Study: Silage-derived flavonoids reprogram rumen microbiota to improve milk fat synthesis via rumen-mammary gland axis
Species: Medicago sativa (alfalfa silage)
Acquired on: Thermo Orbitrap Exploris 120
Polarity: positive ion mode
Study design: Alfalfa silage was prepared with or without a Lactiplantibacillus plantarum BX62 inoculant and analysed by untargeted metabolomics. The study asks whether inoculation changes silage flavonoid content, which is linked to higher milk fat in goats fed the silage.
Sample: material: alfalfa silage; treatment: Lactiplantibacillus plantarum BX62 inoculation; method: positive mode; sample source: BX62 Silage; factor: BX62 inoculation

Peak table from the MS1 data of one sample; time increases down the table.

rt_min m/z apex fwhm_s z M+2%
3.88 324.2159 1.4e6 11 - -
3.88 833.4298 1.3e6 4 - -
3.88 253.1797 7.9e6 3 1 -
3.88 217.1585 7.3e6 3 1 -
3.88 1045.5220 2.2e6 4 1 -
3.88 239.1792 1.4e6 7 - -
3.89 314.1386 3.3e6 3 1 -
3.89 189.1638 2.2e6 4 - -
3.90 416.2466 6.9e6 4 1 -
3.90 255.1590 3.3e6 3 - -
3.90 376.2462 2.0e6 6 - -
3.90 313.0703 1.5e6 3 - -
3.90 343.2841 1.4e6 3 - -
3.90 409.1990 1.2e6 4 - -
3.90 277.1409 5.3e6 3 1 -
3.90 425.2512 1.8e6 4 1 -
3.90 269.1746 1.6e6 7 - -
3.90 284.2582 1.3e6 4 - -
3.90 315.0862 1.3e6 3 - -
3.91 434.3839 5.2e6 4 1 -
3.91 325.2736 3.4e6 4 1 -
3.91 304.2997 1.9e6 4 - -
3.91 223.1325 1.6e6 4 - -
3.91 381.2402 1.5e6 4 - -
3.92 207.1378 6.0e6 3 1 -
3.92 225.1483 2.7e6 3 - -
3.92 457.3316 2.2e6 4 1 -
3.92 263.1252 2.0e6 3 - -
3.92 478.3372 2.0e6 4 - -
3.92 633.3984 1.5e6 4 1 -
3.92 959.5204 8.1e6 4 1 19
3.92 307.2629 7.8e6 4 1 -
3.92 981.5035 2.8e6 4 1 -
3.92 503.3366 1.9e6 4 - -
3.92 83.0602 1.5e6 2 - -
3.92 651.4097 1.5e6 5 1 -
3.92 921.4449 1.3e6 3 - -
3.93 273.1848 7.4e6 5 1 -
3.93 289.2524 4.2e6 4 1 -
3.93 273.2574 4.0e6 3 1 -
3.93 899.4633 3.4e6 4 1 17
3.93 327.2895 2.6e6 4 - -
3.93 659.4125 2.6e6 3 1 -
3.93 383.2560 2.0e6 4 - -
3.93 326.2322 1.9e6 3 - -
3.93 974.4953 1.8e6 4 1 -
3.93 673.3925 1.8e6 3 1 -
3.93 979.4464 1.5e6 3 1 -
3.93 271.1689 1.4e6 3 - -
3.93 329.1722 9.0e6 3 1 -
3.93 309.2788 6.7e6 7 1 -
3.93 347.1622 2.9e6 4 - -
3.93 464.2990 2.9e6 8 - -
3.93 431.2649 2.6e6 3 - -
3.93 76.0392 2.2e6 2 - -
3.93 233.1534 2.0e6 4 - -
3.94 434.3009 3.9e6 3 1 -
3.94 286.2738 3.3e6 3 1 -
3.94 1099.5315 1.9e6 4 1 -
3.94 318.2049 1.4e6 3 - -
3.95 304.2844 7.1e6 3 1 -
3.95 333.2630 3.3e6 4 1 -
3.95 935.4228 1.6e6 3 1 -
3.95 661.4280 1.6e6 4 1 -
3.95 660.5771 9.4e6 3 1 -
3.95 355.2461 8.2e6 8 - -
3.95 658.5614 4.9e6 4 1 -
3.95 448.3262 2.0e6 4 - -
3.95 658.4887 1.8e6 3 1 -
3.95 285.0750 1.7e6 4 - -
3.95 930.4674 1.5e6 3 1 -
3.95 418.3168 1.3e6 7 - -
3.96 642.4936 4.6e6 4 1 -
3.96 640.4783 4.2e6 4 1 -
3.96 757.5937 2.1e6 3 1 -
3.96 261.1455 1.6e6 3 - -
3.96 791.5780 1.4e6 3 - -
3.96 837.4584 1.4e6 4 - -
3.96 268.2637 1.4e6 3 - -
3.96 691.4025 1.3e6 7 1 -
3.96 248.1649 1.2e6 3 - -
3.96 644.5092 5.2e6 7 1 -
3.96 648.5400 4.9e6 3 1 -
3.96 662.5917 3.4e6 4 1 -
3.96 255.0648 1.8e6 3 - -
3.96 229.1435 1.7e6 3 - -
3.96 317.2628 1.7e6 5 - -
3.96 271.1901 1.6e6 4 - -
3.96 674.5535 1.5e6 5 - -
3.97 572.4520 9.7e6 3 1 -
3.97 257.1746 7.7e6 3 1 -
3.97 393.2859 3.4e6 3 1 -
3.97 338.2673 3.1e6 7 1 -
3.97 330.2637 2.8e6 7 - -
3.97 239.1642 2.0e6 3 - -
3.97 670.5242 2.0e6 10 1 -
3.97 638.5354 1.6e6 3 1 -
3.97 283.0969 1.3e6 3 - -
3.97 716.5303 1.3e6 5 1 -
3.98 428.2656 5.6e6 4 1 -
3.98 691.5357 5.3e6 3 1 -
3.98 376.2597 4.5e6 3 1 -
3.98 398.2410 3.6e6 3 1 -
3.98 295.1303 2.2e6 3 - -
3.98 261.1838 1.5e6 6 - -
3.98 274.2007 1.4e6 2 - -
3.98 277.1795 9.5e6 3 1 -
3.98 686.5200 6.7e6 4 1 -
3.98 295.1905 6.1e6 3 1 -
3.98 307.2269 5.9e6 4 1 -
3.98 813.4625 4.7e6 4 1 -
3.98 366.2335 4.2e6 5 - -
3.98 388.2695 3.1e6 4 - -
3.98 187.1327 3.1e6 4 - -
3.98 109.1010 3.0e6 4 - -
3.98 656.5461 2.8e6 4 1 -
3.98 351.1562 2.4e6 3 - -
3.98 203.1792 2.3e6 7 - -
3.98 169.1221 1.9e6 4 - -
3.98 321.1669 1.6e6 4 - -
3.98 826.6767 1.5e6 4 1 -
3.98 979.4895 1.4e6 5 1 -
3.99 393.2246 8.2e6 8 1 -
3.99 360.2745 6.8e6 4 1 -
3.99 688.5350 4.3e6 5 1 27
3.99 427.3531 3.0e6 3 1 -
3.99 665.3890 2.3e6 4 1 -
3.99 656.5096 1.2e6 6 - -
4.00 622.4677 8.3e6 5 1 -
4.00 257.1896 8.0e6 4 1 -
4.00 672.5387 4.5e6 4 1 -
4.00 922.6980 4.0e6 2 1 -
4.00 647.3790 2.4e6 4 1 -
4.00 381.2042 2.0e6 13 - -
4.00 329.1722 8.4e6 3 - -
4.00 629.4019 7.2e6 3 1 -
4.00 624.4475 5.9e6 3 1 -
4.00 457.3677 5.8e6 4 1 -
4.00 687.3715 4.1e6 4 1 -
4.00 835.4440 2.1e6 4 1 -
4.00 471.3470 2.0e6 4 - -
4.00 316.2457 1.8e6 2 - -
4.00 345.1452 1.5e6 3 - -
4.00 325.1619 1.3e6 2 - -
4.00 682.4152 1.2e6 4 1 -
4.01 351.1939 4.5e6 6 1 -
4.01 439.3571 4.2e6 8 1 -
4.01 533.3810 1.9e6 6 - -
4.01 475.3779 1.5e6 4 - -
4.01 671.5581 1.5e6 4 - -
4.01 453.3362 1.3e6 5 - -
4.02 347.1618 4.3e6 3 1 -
4.02 103.0864 3.7e6 2 - -
4.02 253.1411 2.9e6 3 - -
4.02 639.3868 2.3e6 2 1 29
4.02 570.2906 1.5e6 3 - -
4.02 575.2462 1.4e6 2 - -
4.02 231.1590 1.3e6 3 - -
4.03 380.2772 2.7e6 3 - -
4.03 811.4470 2.7e6 5 1 -
4.03 424.3054 2.2e6 6 1 -
4.03 284.2950 1.8e6 7 - -
4.03 221.1899 1.4e6 5 - -
4.03 833.4292 1.4e6 3 - -
4.04 299.1639 4.1e6 3 1 -
4.04 183.1377 2.7e6 3 - -
4.04 342.2273 2.5e6 4 1 -
4.04 317.1745 1.6e6 3 - -
4.04 517.3865 1.3e6 6 - -
4.04 358.2951 6.2e6 7 1 -
4.04 448.2917 5.8e6 3 1 -
4.04 83.0854 4.3e6 51 1 -
4.04 261.1121 2.6e6 3 1 -
4.04 345.2630 2.0e6 5 - -
4.04 327.2531 1.7e6 5 - -
4.05 464.2982 2.8e6 6 1 -
4.05 413.3373 2.5e6 3 1 -
4.05 323.1843 2.2e6 10 - -
4.05 378.2613 2.2e6 6 - -
4.05 333.2630 2.1e6 4 - -
4.05 319.1875 2.0e6 5 - -
4.05 490.3319 4.8e6 3 1 -
4.05 630.5275 3.5e6 10 1 -
4.05 321.2038 2.9e6 5 1 -
4.05 353.2092 2.5e6 3 - -
4.05 345.2390 1.8e6 10 - -
4.06 261.2210 2.9e6 6 1 -
4.06 361.1986 2.1e6 5 - -
4.06 418.2615 1.5e6 4 - -
4.06 369.2623 1.3e6 4 - -
4.07 85.0759 9.3e6 3 - -
4.07 283.0599 4.9e6 3 1 -
4.07 673.3921 3.4e6 4 1 -
4.07 633.3987 2.6e6 4 1 29
4.07 651.4097 2.0e6 4 1 -
4.07 99.0551 2.0e6 2 - -
4.07 339.2159 1.5e6 7 - -
4.07 103.0864 2.7e6 2 - -
4.07 615.3876 1.4e6 4 1 -
4.07 376.2130 1.2e6 4 - -
4.08 469.3314 2.5e6 6 - -
4.08 265.1407 1.8e6 4 - -
4.08 362.2314 1.8e6 3 - -
4.09 993.4661 2.9e6 4 1 19
4.09 364.2254 2.6e6 4 - -
4.09 400.3421 2.5e6 3 1 -
4.09 409.2926 1.8e6 7 - -
4.09 201.1637 1.8e6 4 - -
4.09 406.3316 1.8e6 3 1 -
4.09 288.2898 1.3e6 5 - -
4.09 621.4363 7.6e6 3 1 10
4.09 237.1848 7.3e6 3 - -
4.09 282.2790 6.4e6 5 1 -
4.09 971.4844 6.1e6 3 1 20
4.09 314.3418 5.4e6 3 1 -
4.09 363.2145 2.8e6 12 - -
4.09 610.5043 2.7e6 8 1 -
4.09 369.1805 2.4e6 4 - -
4.09 451.2843 1.8e6 8 1 -
4.09 603.4255 1.8e6 3 1 -
4.09 645.3636 1.7e6 5 - -
4.09 663.3737 1.7e6 5 1 -
4.09 411.3081 1.5e6 4 - -
4.10 367.2457 8.9e6 8 1 -
4.10 436.3176 6.5e6 3 1 -
4.10 309.2422 3.2e6 6 - -
4.10 346.2581 3.0e6 9 - -
4.10 227.1640 1.8e6 5 - -
4.10 817.3978 1.4e6 3 1 -
4.11 369.2037 3.6e6 5 1 -
4.11 362.2898 2.6e6 3 1 -
4.11 380.2767 2.6e6 3 - -
4.11 470.3410 2.3e6 3 - -
4.11 1045.5210 1.5e6 6 1 -
4.11 348.2744 4.9e6 3 1 -
4.11 671.3770 1.4e6 5 - -
4.11 391.2087 1.4e6 15 - -
4.12 471.3470 3.5e6 4 1 -
4.12 312.2898 2.9e6 4 1 -
4.12 249.1096 4.1e6 3 - -
4.12 656.5458 2.6e6 4 1 -
4.12 455.3520 2.1e6 10 1 -
4.12 253.1410 1.9e6 3 - -
4.12 599.3562 1.3e6 3 - -
4.12 358.2351 1.3e6 3 - -
4.13 677.4237 8.4e6 4 1 11
4.13 619.4206 7.3e6 4 1 -
4.13 325.2356 4.8e6 3 1 -
4.13 285.2423 4.7e6 3 1 -
4.13 674.5563 4.2e6 3 1 -
4.13 672.4683 3.9e6 4 1 15
4.13 672.5408 3.8e6 5 1 -
4.13 191.1429 3.5e6 3 - -
4.13 425.3779 3.0e6 4 - -
4.13 336.2526 2.2e6 3 - -
4.13 303.2529 2.0e6 3 - -
4.13 251.1636 1.6e6 6 - -
4.13 851.4397 1.3e6 6 - -
4.14 395.2194 6.8e6 4 1 -
4.14 241.1797 6.3e6 4 1 -
4.14 400.3055 4.5e6 3 1 -
4.14 323.2212 2.9e6 5 - -
4.14 354.3364 2.8e6 4 1 -
4.14 267.1953 2.2e6 3 - -
4.14 329.1725 2.1e6 4 - -
4.14 233.1535 1.9e6 6 - -
4.14 289.2158 1.6e6 8 - -
4.14 732.5043 1.5e6 2 - -
4.14 201.1483 1.5e6 4 - -
4.14 730.4886 1.3e6 3 - -
4.14 415.2116 6.6e6 3 1 -
4.14 847.4083 5.6e6 4 1 -
4.14 432.2383 4.2e6 3 1 -
4.14 437.1934 3.5e6 3 1 -
4.14 253.2160 2.1e6 5 - -
4.14 330.3004 2.0e6 4 - -
4.14 378.2286 1.7e6 3 - -
4.14 388.3057 1.7e6 4 - -
4.14 443.3894 1.5e6 4 1 -
4.14 453.1675 1.4e6 3 - -
4.14 398.3624 1.4e6 5 - -
4.15 517.3864 8.4e6 3 1 -
4.15 1059.5007 1.6e6 6 1 -
4.16 441.3726 7.6e6 3 1 -
4.16 319.1878 6.2e6 3 1 -
4.16 281.2109 5.3e6 4 1 -
4.16 279.1952 4.0e6 3 1 -
4.16 281.2474 2.1e6 3 - -
4.16 263.2369 1.5e6 3 - -
4.16 317.2686 1.3e6 3 - -
4.16 297.2058 3.2e6 3 - -
4.17 305.2110 5.8e6 5 1 -
4.17 345.2037 3.1e6 5 1 -
4.17 345.2632 1.3e6 5 - -
4.17 356.2794 4.3e6 6 - -
4.17 331.2479 3.7e6 4 1 -
4.17 462.4151 2.2e6 3 1 -
4.17 199.1480 1.9e6 5 - -
4.17 355.2670 1.4e6 6 - -
4.18 320.2582 6.9e6 5 1 -
4.18 172.1694 4.3e6 3 - -
4.18 217.1585 3.7e6 5 1 -
4.18 221.1535 3.4e6 8 - -
4.18 360.2511 3.2e6 4 1 -
4.18 335.2570 3.1e6 6 - -
4.18 219.1742 2.8e6 11 - -
4.18 207.1379 1.7e6 4 - -
4.18 440.3005 1.6e6 6 - -
4.18 189.1637 1.5e6 6 - -
4.18 352.2468 1.3e6 6 - -
4.19 237.1847 8.6e6 3 1 35
4.19 359.2790 8.3e6 5 1 -
4.19 253.1797 5.6e6 5 - -
4.19 310.2371 2.6e6 5 1 -
4.19 673.3920 1.7e6 4 1 -
4.19 299.0551 1.6e6 3 - -
4.19 451.2669 1.6e6 5 - -
4.19 400.2693 1.5e6 6 - -
4.19 207.1742 1.3e6 6 - -
4.19 354.2634 6.5e6 3 - -
4.19 363.1777 1.6e6 4 - -
4.19 267.1565 1.3e6 3 - -
4.20 645.4329 5.1e6 3 1 -
4.20 341.2684 4.3e6 6 1 -
4.20 259.2053 3.0e6 5 1 -
4.20 288.2533 2.4e6 3 - -
4.20 265.2161 2.4e6 5 - -
4.20 408.2740 2.1e6 4 1 -
4.20 368.2500 1.8e6 5 - -
4.21 375.2141 6.6e6 5 1 -
4.21 687.3717 2.1e6 3 1 -
4.21 255.1952 2.1e6 5 - -
4.21 199.1327 1.9e6 4 - -
4.21 655.2761 1.8e6 3 1 -
4.21 682.4161 1.6e6 3 1 -
4.22 181.1221 6.2e6 4 1 -
4.22 383.2776 3.3e6 3 1 -
4.22 472.2916 3.0e6 5 1 -
4.22 253.1620 1.9e6 2 - -
4.22 361.2953 1.8e6 3 - -
4.22 659.4133 1.4e6 3 1 -
4.22 391.2454 6.0e6 6 1 -
4.22 439.3571 4.7e6 3 1 -
4.22 344.2429 3.7e6 6 - -
4.22 407.2404 2.1e6 15 - -
4.22 1029.5262 1.8e6 4 1 -
4.22 239.1641 1.6e6 6 - -
4.22 344.2786 1.4e6 4 - -
4.22 333.2417 1.2e6 4 - -
4.23 277.1797 7.5e6 3 - -
4.23 325.2373 5.1e6 3 1 -
4.23 279.1566 4.8e6 4 1 -
4.23 295.1904 4.3e6 3 1 -
4.23 347.2192 4.3e6 4 1 -
4.23 327.2167 2.7e6 4 - -
4.23 307.2631 2.4e6 6 - -
4.23 370.2583 2.3e6 5 1 -
4.23 299.1276 2.2e6 3 - -
4.23 365.1724 2.1e6 4 - -
4.23 257.1750 1.9e6 3 - -
4.23 955.4890 1.8e6 3 1 -
4.23 321.1099 1.6e6 2 - -
4.24 347.2556 4.7e6 4 1 -
4.24 675.4079 4.5e6 3 1 -
4.24 103.0864 4.1e6 3 - -
4.24 74.0600 2.5e6 1 - -
4.24 201.1484 2.5e6 5 - -
4.24 641.4021 1.4e6 3 - -
4.24 121.1221 1.3e6 90 - -
4.24 457.3675 7.3e6 3 1 -
4.24 444.4047 5.8e6 4 1 -
4.24 627.2813 4.0e6 3 - -
4.24 670.4527 3.2e6 3 1 -
4.24 515.3708 2.8e6 3 1 -
4.24 397.2352 2.2e6 4 1 -
4.25 323.2580 8.3e6 4 1 -
4.25 376.3056 6.1e6 4 1 -
4.25 241.1797 5.5e6 4 1 -
4.25 286.3102 4.8e6 4 1 -
4.25 372.2742 4.3e6 7 - -
4.25 273.1847 4.0e6 7 1 -
4.25 444.2965 2.2e6 3 1 -
4.25 223.1327 1.8e6 3 - -
4.25 639.3871 1.8e6 2 - -
4.25 473.3624 1.6e6 6 - -
4.25 641.2607 1.2e6 5 1 -
4.26 323.2214 4.7e6 3 1 -
4.26 353.2087 4.2e6 3 1 -
4.26 935.4970 3.3e6 4 1 22
4.26 345.2036 2.5e6 3 - -
4.26 251.2003 2.0e6 4 - -
4.26 941.5112 1.4e6 4 1 -
4.26 930.5450 1.3e6 3 1 -
4.26 261.2210 4.5e6 3 1 -
4.26 389.2297 2.5e6 6 1 -
4.26 289.2524 2.5e6 5 1 -
4.26 209.1534 2.0e6 11 - -
4.26 913.5151 1.7e6 4 1 -
4.26 373.1984 1.4e6 4 - -
4.27 635.4151 4.3e6 9 1 -
